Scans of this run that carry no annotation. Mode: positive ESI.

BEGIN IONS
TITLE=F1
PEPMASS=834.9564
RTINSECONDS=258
415.3198 96
416.3223 34
433.3300 100
434.3345 34
451.3415 25
469.3525 51
470.3542 15
473.3222 29
486.3765 16
491.3350 45
492.3373 13
513.2872 19
566.3372 19
571.2883 21
END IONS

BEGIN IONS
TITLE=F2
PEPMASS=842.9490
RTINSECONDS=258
397.3069 16
415.3192 100
416.3225 30
433.3286 90
434.3342 31
451.3428 31
469.3533 69
470.3588 18
473.3228 22
486.3785 43
491.3323 44
513.2858 18
566.3349 55
571.2949 25
END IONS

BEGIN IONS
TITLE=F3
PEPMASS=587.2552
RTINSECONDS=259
397.2947 2
415.3111 1
473.3199 2
491.3303 5
492.3450 2
507.2817 2
511.2150 2
533.2180 2
551.1555 2
551.2363 3
558.0158 2
569.2531 8
570.2414 2
587.2566 100
END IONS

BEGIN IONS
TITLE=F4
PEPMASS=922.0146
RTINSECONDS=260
415.3189 31
416.3205 7
433.3311 34
434.3387 9
451.3395 8
469.3415 11
473.3231 10
491.3430 12
513.2824 11
531.3040 6
549.3044 7
571.2875 11
572.2969 6
922.0140 100
END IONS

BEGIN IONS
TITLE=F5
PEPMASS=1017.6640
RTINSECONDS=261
159.1004 8
253.1956 12
379.3003 11
397.3062 22
415.3200 100
416.3270 25
433.2657 15
433.3316 81
434.3370 31
451.3408 33
469.3435 27
470.3463 10
513.2496 8
513.2854 11
END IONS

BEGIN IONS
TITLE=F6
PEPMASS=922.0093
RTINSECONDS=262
375.1933 10
415.3177 29
416.3164 10
433.3266 36
434.3287 9
451.3296 6
469.3499 9
473.3199 10
491.3366 17
495.2720 7
513.2863 6
549.3004 6
571.2944 10
922.0132 100
END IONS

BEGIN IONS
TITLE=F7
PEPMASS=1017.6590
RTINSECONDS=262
253.1925 6
397.3091 20
415.3174 100
416.3261 32
433.3287 64
434.3304 33
451.3469 16
452.3510 7
469.3046 9
469.3489 27
470.3547 12
491.3376 7
495.2811 9
513.2853 7
END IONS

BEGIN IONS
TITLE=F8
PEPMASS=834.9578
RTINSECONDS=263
415.3200 99
416.3248 29
433.3293 100
434.3351 37
451.3419 24
469.3497 53
470.3542 15
473.3220 29
486.3774 18
491.3339 44
513.2866 18
549.3085 14
566.3337 19
571.2876 19
END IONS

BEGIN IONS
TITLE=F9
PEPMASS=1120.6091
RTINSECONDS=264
415.3198 70
416.3265 20
433.3304 64
434.3329 28
451.3381 22
469.3498 55
470.3556 29
473.3232 77
486.3790 24
491.3341 100
492.3355 32
566.3344 32
567.3372 21
571.2902 56
END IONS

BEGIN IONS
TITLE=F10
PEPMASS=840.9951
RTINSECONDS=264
415.3189 93
416.3191 29
433.3314 100
434.3346 31
451.3390 35
469.3520 74
470.3556 22
473.3187 26
486.3773 46
491.3313 40
513.2880 26
566.3372 56
567.3352 23
571.2891 21
END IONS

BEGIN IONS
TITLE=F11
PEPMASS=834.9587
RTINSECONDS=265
415.3186 87
416.3220 26
433.3306 100
434.3309 34
451.3392 22
469.3535 42
470.3557 15
473.3228 24
486.3785 19
491.3323 34
495.2794 12
513.2884 14
566.3391 15
571.2886 16
END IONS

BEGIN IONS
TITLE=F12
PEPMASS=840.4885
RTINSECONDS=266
415.3191 83
416.3215 27
433.3299 100
434.3330 37
451.3439 42
469.3526 92
470.3581 21
473.3245 23
486.3798 52
491.3315 40
513.2838 21
549.3084 20
566.3354 73
571.2944 21
END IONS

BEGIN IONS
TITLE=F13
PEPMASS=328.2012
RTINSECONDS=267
115.0622 6
117.0741 16
119.0895 7
147.0850 15
148.0897 7
194.1322 9
224.1193 7
240.1203 9
253.1229 21
254.1355 11
268.1868 8
296.1743 100
297.1705 22
328.1965 14
END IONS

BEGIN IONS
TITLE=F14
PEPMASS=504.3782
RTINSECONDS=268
468.3654 1
486.3674 3
487.3625 1
488.3800 1
504.3785 100
END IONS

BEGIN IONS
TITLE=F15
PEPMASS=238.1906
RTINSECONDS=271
110.0755 6
117.0647 5
124.0545 33
124.0963 5
125.0561 4
126.0683 45
131.0927 5
139.0786 66
140.0795 18
168.1777 15
190.0799 5
210.2011 9
211.2030 7
238.1929 100
END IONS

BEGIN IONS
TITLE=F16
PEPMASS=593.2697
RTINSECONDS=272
104.1169 5
140.0256 4
184.0777 14
185.1418 7
238.1981 6
239.1953 6
305.2054 4
459.2847 10
460.2804 4
491.3417 5
492.3438 5
591.2593 8
591.3803 5
593.2714 100
END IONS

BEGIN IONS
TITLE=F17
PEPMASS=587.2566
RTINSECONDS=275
213.1592 10
355.2586 43
356.2666 10
469.3278 19
470.3340 9
473.3155 15
487.3371 20
488.3322 7
491.3368 62
492.3353 16
505.3519 57
506.3536 18
569.2535 13
587.2617 100
END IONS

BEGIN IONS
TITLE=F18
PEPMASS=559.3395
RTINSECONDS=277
234.0818 45
236.0921 10
253.1953 100
254.1995 34
271.2063 31
272.2088 11
307.2416 21
335.2717 11
363.2658 25
461.3220 30
488.2816 95
489.2876 26
506.2890 17
557.2453 16
END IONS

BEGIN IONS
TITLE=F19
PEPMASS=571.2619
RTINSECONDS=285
382.3239 4
399.3185 4
400.3232 11
457.3244 29
458.3310 10
475.3379 100
476.3415 26
491.3296 10
553.2460 10
571.2599 87
END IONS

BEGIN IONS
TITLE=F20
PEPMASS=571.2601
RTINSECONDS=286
382.3150 5
399.3243 5
400.3242 9
439.3209 5
457.3260 27
458.3302 12
475.3351 100
476.3400 19
491.3318 16
553.2501 10
571.2599 72
END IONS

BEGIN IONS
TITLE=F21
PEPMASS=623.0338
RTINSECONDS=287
289.9404 7
331.9543 13
351.9599 9
393.9697 25
413.9752 16
415.9689 15
455.9862 17
457.9832 9
475.9940 25
477.9898 39
540.0052 95
541.0132 13
558.0179 34
623.0292 100
END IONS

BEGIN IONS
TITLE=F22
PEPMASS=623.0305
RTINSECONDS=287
289.9436 9
331.9525 8
351.9554 8
393.9688 19
413.9787 20
415.9718 15
455.9852 22
457.9782 9
475.9956 22
477.9893 38
540.0065 100
541.0105 9
558.0179 38
623.0317 83
END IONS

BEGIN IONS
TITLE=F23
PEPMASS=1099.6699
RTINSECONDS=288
399.3255 14
417.3327 28
453.3532 23
469.3492 22
470.3800 32
471.3818 14
475.3344 14
486.3804 19
497.2862 19
533.3066 22
550.3393 100
551.3457 35
555.2877 29
566.3354 39
END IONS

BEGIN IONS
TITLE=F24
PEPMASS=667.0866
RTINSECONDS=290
540.0070 11
558.0101 5
621.9442 15
622.0306 100
623.0373 12
624.0452 5
END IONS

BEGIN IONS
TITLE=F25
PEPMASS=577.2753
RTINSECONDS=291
142.9449 17
147.1166 4
184.0710 5
253.1884 6
457.3268 6
458.3369 3
459.3375 5
475.3446 9
476.3392 5
491.3323 3
492.3298 5
505.3193 3
575.2465 10
577.2794 100
END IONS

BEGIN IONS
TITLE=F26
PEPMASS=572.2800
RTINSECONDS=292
439.3149 7
457.3258 41
458.3264 11
473.2654 4
473.3220 13
474.3245 8
475.3387 100
476.3429 27
477.3452 8
491.3312 65
492.3347 18
493.3445 7
535.2386 6
553.2601 9
END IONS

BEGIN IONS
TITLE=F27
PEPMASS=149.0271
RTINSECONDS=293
111.0506 7
121.0348 100
122.0355 10
149.0276 88
END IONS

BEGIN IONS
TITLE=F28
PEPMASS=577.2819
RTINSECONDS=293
148.0101 19
184.0836 7
199.1527 7
242.2051 10
245.0813 7
379.2978 10
475.3455 9
477.3395 9
504.3082 19
505.2206 7
505.3142 12
524.2944 8
526.2915 13
577.2777 100
END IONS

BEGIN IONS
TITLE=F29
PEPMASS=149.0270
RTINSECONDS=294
111.0501 11
121.0341 89
122.0398 6
149.0270 100
END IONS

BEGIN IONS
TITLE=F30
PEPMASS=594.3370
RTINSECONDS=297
104.1132 31
184.0762 100
185.0771 6
187.1011 6
199.0301 5
258.1036 5
277.1614 6
355.2605 9
415.2759 6
465.2520 6
534.2820 7
535.2903 6
592.3254 7
594.3425 14
END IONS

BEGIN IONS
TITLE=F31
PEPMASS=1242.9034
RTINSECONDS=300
355.2617 23
356.2650 6
373.2729 62
374.2747 16
391.2845 9
426.3205 100
427.3228 25
431.2772 17
799.5682 6
817.5798 43
818.5884 27
819.5874 6
834.6042 7
839.5685 9
END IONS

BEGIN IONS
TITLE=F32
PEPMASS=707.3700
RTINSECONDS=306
184.0757 17
215.1753 27
257.2243 23
283.2365 23
379.3365 82
380.3377 23
397.3458 97
398.3470 23
415.3548 52
416.3507 21
477.3020 100
478.3046 41
495.3133 54
496.3185 26
END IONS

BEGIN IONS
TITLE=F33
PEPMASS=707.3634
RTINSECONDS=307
123.1205 17
184.0754 37
215.1821 24
255.2093 24
283.2403 19
379.3365 72
380.3403 16
397.3412 100
398.3316 15
398.3551 22
415.3634 29
477.3040 84
478.3047 31
495.3131 46
END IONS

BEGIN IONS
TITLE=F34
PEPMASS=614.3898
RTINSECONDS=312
113.1008 8
141.0237 7
187.1500 8
227.1768 9
239.1822 7
241.1950 8
253.1969 13
349.2886 35
350.2833 11
365.3097 9
367.3004 100
368.2990 24
385.3066 25
612.4383 15
END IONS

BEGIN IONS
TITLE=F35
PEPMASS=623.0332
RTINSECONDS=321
289.9456 10
331.9543 12
351.9571 7
393.9734 28
413.9773 14
415.9743 13
455.9871 27
457.9826 8
475.9971 24
477.9895 41
540.0059 100
541.0084 12
558.0170 32
623.0328 91
END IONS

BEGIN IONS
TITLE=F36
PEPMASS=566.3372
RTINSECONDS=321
159.1050 11
215.1801 9
253.1952 28
254.2008 10
281.2292 17
361.2757 9
379.3073 15
397.3118 45
398.3055 17
415.3168 100
416.3224 28
433.3398 36
434.3346 19
469.3481 13
END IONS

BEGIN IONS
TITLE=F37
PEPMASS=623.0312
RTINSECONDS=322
322.2704 100
323.2736 22
331.9610 9
351.9648 7
393.9672 16
413.9777 10
415.9727 8
455.9868 14
475.9923 18
477.9874 25
540.0057 67
541.0037 6
558.0118 22
623.0298 63
END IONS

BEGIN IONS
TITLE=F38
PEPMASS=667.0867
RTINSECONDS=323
104.1142 5
184.0449 5
252.2611 4
282.2762 30
283.2849 9
393.9792 5
431.2166 6
490.2783 4
539.9934 7
557.9963 4
561.2617 4
621.8990 11
622.0301 100
623.0479 15
END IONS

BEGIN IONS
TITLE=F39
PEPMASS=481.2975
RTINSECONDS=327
145.1032 39
147.1218 81
159.1226 64
171.1223 38
173.1340 40
184.0766 100
185.1322 37
213.1668 41
215.1828 35
253.1985 60
257.2301 40
365.3226 85
383.3272 80
463.2817 59
END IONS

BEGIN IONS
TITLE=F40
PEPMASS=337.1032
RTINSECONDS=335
107.0934 5
132.0921 5
145.1050 4
183.1281 5
184.0713 5
186.1087 5
211.1382 5
251.0254 6
265.1422 6
271.7318 5
310.2840 5
312.1136 5
335.2137 4
337.1031 100
END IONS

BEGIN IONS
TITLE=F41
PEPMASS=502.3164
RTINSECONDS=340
104.1127 27
105.0741 5
129.0600 5
133.1049 5
146.9869 16
184.0768 7
203.1813 11
299.2574 5
361.2715 22
429.2833 9
443.2509 100
444.2584 26
445.2244 13
502.3179 8
END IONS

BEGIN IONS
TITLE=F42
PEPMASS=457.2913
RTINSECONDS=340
104.1116 8
125.0002 5
130.0541 5
143.0974 4
149.0189 4
184.0648 6
188.0767 5
252.2625 9
253.2847 5
264.2644 5
282.2379 6
394.3353 4
415.2118 5
457.2907 100
END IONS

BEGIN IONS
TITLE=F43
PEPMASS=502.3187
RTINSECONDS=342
104.1123 17
146.9879 20
161.1276 4
184.0778 16
199.0229 7
203.1736 5
253.2113 5
361.2621 13
430.2727 5
443.1937 17
443.2526 100
444.2532 20
445.2341 14
502.3200 9
END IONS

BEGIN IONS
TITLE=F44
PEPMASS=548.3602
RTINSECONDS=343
161.1366 26
184.0762 71
201.1664 21
203.1808 29
215.1794 23
255.2138 38
281.2260 23
379.3316 57
397.3453 100
398.3426 22
415.3215 65
416.3230 22
477.2964 42
478.3079 23
END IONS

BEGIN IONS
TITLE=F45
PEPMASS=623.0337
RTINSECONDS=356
184.0746 9
331.9508 20
393.9699 24
413.9767 17
415.9726 20
455.9884 21
457.9863 11
475.9940 21
477.9862 36
478.9943 10
540.0050 100
541.0082 15
558.0134 36
623.0303 89
END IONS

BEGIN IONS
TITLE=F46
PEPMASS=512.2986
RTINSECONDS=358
102.0612 22
104.1135 9
125.0052 12
184.0756 100
185.0774 7
258.1114 5
313.2715 26
314.2743 4
END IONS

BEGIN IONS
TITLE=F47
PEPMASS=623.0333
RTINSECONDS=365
184.0797 13
291.9392 10
331.9536 17
351.9573 13
393.9706 24
413.9786 15
415.9641 16
455.9883 27
475.9914 23
477.9882 43
540.0070 99
541.0007 9
558.0157 35
623.0327 100
END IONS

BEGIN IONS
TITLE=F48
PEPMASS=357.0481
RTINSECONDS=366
149.0735 6
184.0748 12
261.2039 7
268.9748 10
269.9786 10
285.0081 16
295.2542 6
324.9917 27
341.0207 19
342.0114 7
342.9976 100
343.9704 20
343.9942 18
344.9937 13
END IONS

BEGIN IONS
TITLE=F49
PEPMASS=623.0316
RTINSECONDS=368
184.0764 16
331.9508 13
351.9625 9
353.9580 8
393.9732 25
413.9722 10
415.9681 13
455.9865 16
475.9913 22
477.9843 38
540.0088 100
541.0111 12
558.0157 30
623.0323 80
END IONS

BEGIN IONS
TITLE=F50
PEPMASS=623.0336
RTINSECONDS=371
184.0792 11
331.9577 10
351.9598 13
393.9707 31
413.9757 13
415.9693 20
455.9926 17
457.9788 9
475.9920 32
477.9883 41
540.0076 100
541.0142 16
558.0175 33
623.0317 100
END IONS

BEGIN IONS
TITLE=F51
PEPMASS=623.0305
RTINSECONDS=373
184.0755 14
289.9442 9
331.9587 12
351.9568 12
393.9744 20
413.9794 12
415.9697 14
455.9843 17
475.9908 24
477.9923 34
540.0065 95
541.0018 15
558.0180 25
623.0339 100
END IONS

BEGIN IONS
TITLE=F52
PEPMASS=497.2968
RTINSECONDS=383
104.1122 18
125.0018 5
155.0153 5
184.0758 100
185.0785 7
224.0315 11
294.3144 5
313.2730 55
314.2719 10
END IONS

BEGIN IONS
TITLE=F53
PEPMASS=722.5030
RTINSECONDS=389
121.0701 17
133.0907 56
147.0845 20
165.0939 26
177.1149 35
184.0762 33
209.1201 12
247.2067 96
248.2116 14
273.2181 14
291.2302 100
292.2346 20
705.4818 12
722.5042 16
END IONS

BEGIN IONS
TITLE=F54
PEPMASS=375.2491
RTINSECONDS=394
105.0771 7
119.0897 13
133.1072 10
143.0908 12
145.1077 19
147.1202 9
173.1324 13
187.1529 8
200.1566 7
201.1697 7
211.1488 8
267.2156 7
285.2222 10
375.2462 100
END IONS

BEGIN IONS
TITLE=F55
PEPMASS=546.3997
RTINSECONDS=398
104.1128 44
121.0705 12
125.0059 23
147.0888 9
149.1010 14
163.1136 8
165.0970 9
184.0752 100
247.2089 27
248.2080 8
291.2301 20
459.2492 8
487.2760 10
544.3577 10
END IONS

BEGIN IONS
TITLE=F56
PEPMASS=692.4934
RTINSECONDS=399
133.0889 23
147.0857 7
165.0874 4
177.1142 10
184.0759 100
185.0778 5
209.1178 7
221.1411 5
261.2211 27
287.2367 6
305.2478 32
306.2501 6
363.2646 4
692.4970 11
END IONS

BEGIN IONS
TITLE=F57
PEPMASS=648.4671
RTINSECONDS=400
121.0635 16
133.0897 37
147.0865 16
165.0963 25
177.1126 30
184.0759 100
209.1216 21
261.2219 95
286.9893 41
305.2436 87
306.2498 25
465.2329 51
466.2359 17
631.4520 27
END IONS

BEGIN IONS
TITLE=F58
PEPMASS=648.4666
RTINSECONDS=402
121.0714 21
133.0907 41
135.0840 9
147.0835 12
165.0932 11
177.1134 23
184.0761 100
261.2199 62
262.2186 14
286.9896 30
305.2441 53
306.2494 16
465.2278 25
631.4316 9
END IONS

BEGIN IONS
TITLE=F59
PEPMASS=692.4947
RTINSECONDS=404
133.0896 11
175.1071 4
177.1130 7
184.0765 100
185.0770 7
261.2206 17
262.2273 5
305.2461 15
306.2497 6
END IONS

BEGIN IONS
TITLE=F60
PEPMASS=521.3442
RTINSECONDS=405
104.1127 9
135.0119 2
184.0764 60
381.1839 3
421.2211 3
459.2275 3
521.3444 100
END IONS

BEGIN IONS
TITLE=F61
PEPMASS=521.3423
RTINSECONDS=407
104.1147 9
114.0618 2
127.0427 2
140.0748 2
184.0765 44
232.0893 2
234.1876 2
246.0880 2
339.2812 4
383.3405 2
433.2728 4
459.2266 2
459.2633 2
521.3424 100
END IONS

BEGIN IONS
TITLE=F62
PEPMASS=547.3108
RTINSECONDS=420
104.1131 12
120.9699 19
176.9918 13
184.0762 35
189.9868 26
195.0051 13
207.0172 100
341.3047 57
342.2972 13
397.2953 16
415.3137 18
433.3308 14
461.2566 34
462.2631 14
END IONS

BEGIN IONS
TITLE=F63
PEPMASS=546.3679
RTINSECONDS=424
109.0412 13
184.0707 9
189.9909 18
195.0059 43
207.0129 49
311.1871 12
341.3023 84
342.3029 29
375.1705 17
381.2896 10
443.2393 15
461.2601 100
462.2692 33
530.2885 26
END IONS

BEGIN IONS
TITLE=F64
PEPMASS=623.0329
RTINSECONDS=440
184.0748 9
331.9535 10
351.9571 10
353.9592 9
393.9636 18
413.9731 11
415.9754 12
455.9837 24
475.9983 18
477.9873 33
540.0038 100
541.0034 13
558.0118 27
623.0337 82
END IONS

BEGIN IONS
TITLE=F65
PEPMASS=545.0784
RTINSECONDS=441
167.0647 11
195.0075 19
228.1141 8
341.2744 9
341.3073 12
402.9634 7
420.9737 15
421.9905 12
422.9914 10
461.2625 27
462.2665 9
530.2576 8
543.3892 10
545.0773 100
END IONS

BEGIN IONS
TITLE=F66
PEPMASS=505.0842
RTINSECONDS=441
149.0410 10
167.0603 59
184.0767 6
344.9670 6
400.9777 27
401.9834 10
402.9698 22
404.9503 8
418.9937 100
419.9962 41
420.9893 18
422.0061 7
503.3288 10
503.3743 7
END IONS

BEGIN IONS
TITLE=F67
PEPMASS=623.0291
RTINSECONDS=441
289.9489 10
331.9508 13
333.9535 10
351.9565 8
393.9688 26
413.9761 12
415.9705 9
455.9897 22
475.9911 18
477.9898 37
540.0068 89
541.0096 15
558.0106 31
623.0306 100
END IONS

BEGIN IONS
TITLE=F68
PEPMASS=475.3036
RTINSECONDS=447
135.0088 5
165.0912 5
184.0646 4
207.0996 5
375.2326 4
433.2531 100
434.1836 5
434.2597 21
435.2482 5
473.3236 11
END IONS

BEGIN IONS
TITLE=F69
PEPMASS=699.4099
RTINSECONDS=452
149.0606 8
150.0665 10
184.0772 66
359.2595 3
365.2965 8
514.4757 3
699.4075 100
END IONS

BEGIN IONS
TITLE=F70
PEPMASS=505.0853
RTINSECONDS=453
167.0589 67
168.0640 6
184.0750 8
299.0623 7
400.9818 23
401.9839 7
402.9713 20
418.9131 9
418.9941 100
419.9981 51
420.9945 24
421.9629 5
503.2867 7
503.3499 12
END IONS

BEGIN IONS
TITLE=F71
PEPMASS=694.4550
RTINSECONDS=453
105.0409 8
149.0639 100
150.0652 15
184.0761 39
247.2089 9
291.2320 4
END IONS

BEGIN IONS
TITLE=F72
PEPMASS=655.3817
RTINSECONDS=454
149.0612 7
150.0680 3
184.0827 3
225.0372 4
292.0923 3
299.0684 3
371.2283 6
377.2400 14
389.2327 3
534.9334 2
534.9729 3
653.3580 4
653.4027 7
655.3806 100
END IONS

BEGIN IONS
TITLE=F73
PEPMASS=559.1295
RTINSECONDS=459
223.0651 9
224.0648 7
225.0483 15
226.0466 9
227.0399 10
285.0103 7
287.0060 8
299.0613 9
300.0607 8
301.0581 14
356.0688 6
357.0644 13
358.0698 6
559.1304 100
END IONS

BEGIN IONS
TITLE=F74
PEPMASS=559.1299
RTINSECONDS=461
223.0650 17
224.0641 8
225.0493 17
226.0499 8
227.0416 15
285.0124 7
287.0043 8
299.0620 11
300.0642 7
301.0585 20
302.0569 8
356.0655 7
357.0697 13
559.1302 100
END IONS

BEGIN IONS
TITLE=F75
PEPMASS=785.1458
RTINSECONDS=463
146.9821 3
184.0766 83
185.0771 6
361.0395 4
417.0362 6
783.4759 3
785.1468 100
END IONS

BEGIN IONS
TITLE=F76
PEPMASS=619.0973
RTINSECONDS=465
149.0625 14
184.0754 19
331.9520 17
351.9482 10
393.9646 24
413.9844 10
415.9676 13
455.9885 22
475.9872 28
477.9835 42
539.9335 15
540.0078 100
558.0098 41
619.0984 73
END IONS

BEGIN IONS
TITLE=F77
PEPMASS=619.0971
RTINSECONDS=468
331.9557 15
351.9734 12
353.9519 9
393.9685 25
413.9752 25
415.9695 13
455.9875 31
457.9809 10
475.9889 23
477.9947 44
540.0043 82
558.0191 40
617.4469 11
619.0966 100
END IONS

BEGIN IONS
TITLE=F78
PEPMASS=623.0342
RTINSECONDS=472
331.9512 17
393.9731 25
413.9781 19
415.9776 18
455.9835 24
457.9848 12
475.9949 24
477.9886 35
540.0022 93
541.0107 12
558.0173 28
620.0986 12
621.0989 26
623.0282 100
END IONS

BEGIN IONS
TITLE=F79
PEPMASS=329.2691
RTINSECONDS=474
125.0060 8
184.0752 100
185.0864 4
264.2697 59
265.2688 15
END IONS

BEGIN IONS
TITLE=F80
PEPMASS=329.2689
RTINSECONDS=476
125.0030 14
184.0757 100
185.0831 11
228.2419 6
236.2356 4
264.2670 56
265.2757 12
END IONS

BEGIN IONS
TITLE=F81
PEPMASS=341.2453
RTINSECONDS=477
95.0931 9
125.0069 16
131.0878 7
143.0874 6
161.1335 9
184.0153 6
184.0770 100
185.0789 27
185.1398 5
186.0767 9
189.1300 7
264.2689 45
265.2426 6
265.2743 30
END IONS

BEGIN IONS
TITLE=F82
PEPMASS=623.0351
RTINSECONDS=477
184.0773 17
331.9553 13
393.9648 33
413.9788 21
415.9750 19
455.9855 28
457.9761 12
475.9937 20
477.9848 29
540.0044 100
541.0068 13
558.0189 34
621.0975 12
623.0345 80
END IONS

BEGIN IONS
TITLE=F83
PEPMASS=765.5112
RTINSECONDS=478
146.9796 10
184.0760 100
185.0788 10
492.4730 8
514.3820 10
514.4581 85
515.4645 22
638.4514 90
639.4207 16
639.4548 28
697.5188 50
698.4753 9
698.5244 23
763.4813 8
END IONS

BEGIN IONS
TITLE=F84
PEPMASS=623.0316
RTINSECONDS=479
289.9500 10
331.9553 11
393.9651 24
413.9771 19
415.9680 13
455.9920 13
475.9993 22
477.9890 40
540.0040 100
541.0190 14
558.0208 43
621.3804 9
621.4216 9
623.0345 86
END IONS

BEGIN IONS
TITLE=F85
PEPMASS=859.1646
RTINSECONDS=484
147.0667 8
184.0732 100
185.0818 7
292.2786 6
299.0611 7
355.2539 7
396.2721 6
418.9967 6
474.9546 6
672.6220 11
673.4995 7
855.5134 8
857.4891 7
859.1677 94
END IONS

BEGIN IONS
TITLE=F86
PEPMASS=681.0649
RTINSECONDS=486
184.0758 100
185.0794 24
186.0789 10
679.0613 13
END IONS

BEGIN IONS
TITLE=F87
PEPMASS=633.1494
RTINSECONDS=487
184.0779 2
223.0646 3
225.0514 1
285.0145 2
300.0615 2
301.0603 2
355.0679 3
356.0657 2
357.0697 4
358.0603 2
372.1004 1
373.0981 3
374.0894 1
633.1492 100
END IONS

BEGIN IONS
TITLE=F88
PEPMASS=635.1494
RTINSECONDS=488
633.1481 100
635.1466 44
END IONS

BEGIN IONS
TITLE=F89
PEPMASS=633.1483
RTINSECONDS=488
223.0653 4
225.0529 3
226.0482 2
285.0107 3
287.0064 2
299.0629 4
300.0621 2
301.0583 4
355.0702 3
356.0707 3
357.0647 5
358.0671 2
361.0234 2
633.1479 100
END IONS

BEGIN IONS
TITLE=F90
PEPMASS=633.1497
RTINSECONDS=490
184.0779 4
223.0613 4
225.0512 4
226.0565 2
285.0083 3
299.0572 4
301.0552 4
355.0746 3
356.0678 3
357.0687 6
358.0652 4
361.0256 3
631.4750 3
633.1490 100
END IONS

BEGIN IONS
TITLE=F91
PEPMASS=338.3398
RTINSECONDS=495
95.0941 36
97.1090 21
100.0784 27
107.0906 19
111.1219 24
114.0968 28
121.1054 27
125.0028 26
135.1210 30
149.1359 40
184.0738 100
191.1818 18
264.2690 54
265.2642 20
END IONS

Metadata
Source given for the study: animalia
Instrument: maXis
Preparation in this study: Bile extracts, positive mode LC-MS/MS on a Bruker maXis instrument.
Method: positive mode LC-MS/MS, maXis
Material: bile
Title: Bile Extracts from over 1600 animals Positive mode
